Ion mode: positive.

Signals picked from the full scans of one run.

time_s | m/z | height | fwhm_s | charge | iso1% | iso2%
907 | 529.410 | 6.9e1 | 3 | - | - | -
907 | 421.342 | 4.7e1 | 4 | - | - | -
907 | 426.394 | 4.5e1 | 5 | - | - | -
907 | 146.979 | 4.2e1 | 5 | - | - | -
907 | 490.422 | 1.0e2 | 41 | - | - | -
907 | 620.590 | 1.0e2 | 9 | - | - | -
907 | 676.161 | 9.1e1 | 11 | - | - | -
907 | 638.243 | 7.1e1 | 3 | - | - | -
907 | 685.219 | 6.8e1 | 5 | 1 | 69 | -
907 | 488.391 | 6.6e1 | 7 | - | - | -
907 | 625.057 | 5.6e1 | 3 | - | - | -
907 | 487.352 | 5.2e1 | 3 | - | - | -
907 | 379.297 | 4.7e1 | 12 | - | - | -
907 | 533.121 | 4.7e1 | 5 | - | - | -
908 | 478.423 | 1.5e2 | 47 | - | - | -
908 | 464.403 | 9.6e1 | 7 | - | - | -
908 | 531.447 | 7.0e1 | 9 | - | - | -
908 | 615.483 | 6.7e1 | 3 | - | - | -
908 | 525.500 | 6.7e1 | 3 | - | - | -
908 | 780.487 | 5.7e1 | 4 | - | - | -
908 | 579.546 | 5.3e1 | 19 | - | - | -
908 | 308.286 | 1.5e2 | 6 | - | - | -
908 | 572.449 | 1.2e2 | 4 | - | - | -
908 | 620.582 | 1.0e2 | 17 | - | - | -
908 | 584.451 | 1.0e2 | 10 | - | - | -
908 | 573.459 | 6.4e1 | 5 | - | - | -
908 | 462.384 | 6.1e1 | 10 | - | - | -
908 | 747.505 | 4.2e1 | 5 | - | - | -
909 | 456.436 | 9.5e1 | 20 | - | - | -
909 | 523.480 | 9.0e1 | 14 | - | - | -
909 | 580.550 | 8.6e1 | 7 | - | - | -
909 | 484.467 | 1.1e2 | 16 | 1 | 40 | -
909 | 616.434 | 6.4e1 | 6 | - | - | -
909 | 610.598 | 6.0e1 | 5 | - | - | -
909 | 605.552 | 5.2e1 | 4 | - | - | -
909 | 644.586 | 5.0e1 | 12 | - | - | -
909 | 433.332 | 4.3e1 | 7 | - | - | -
910 | 186.981 | 1.2e2 | 5 | - | - | -
910 | 554.542 | 6.5e1 | 16 | - | - | -
910 | 435.347 | 4.8e1 | 7 | - | - | -
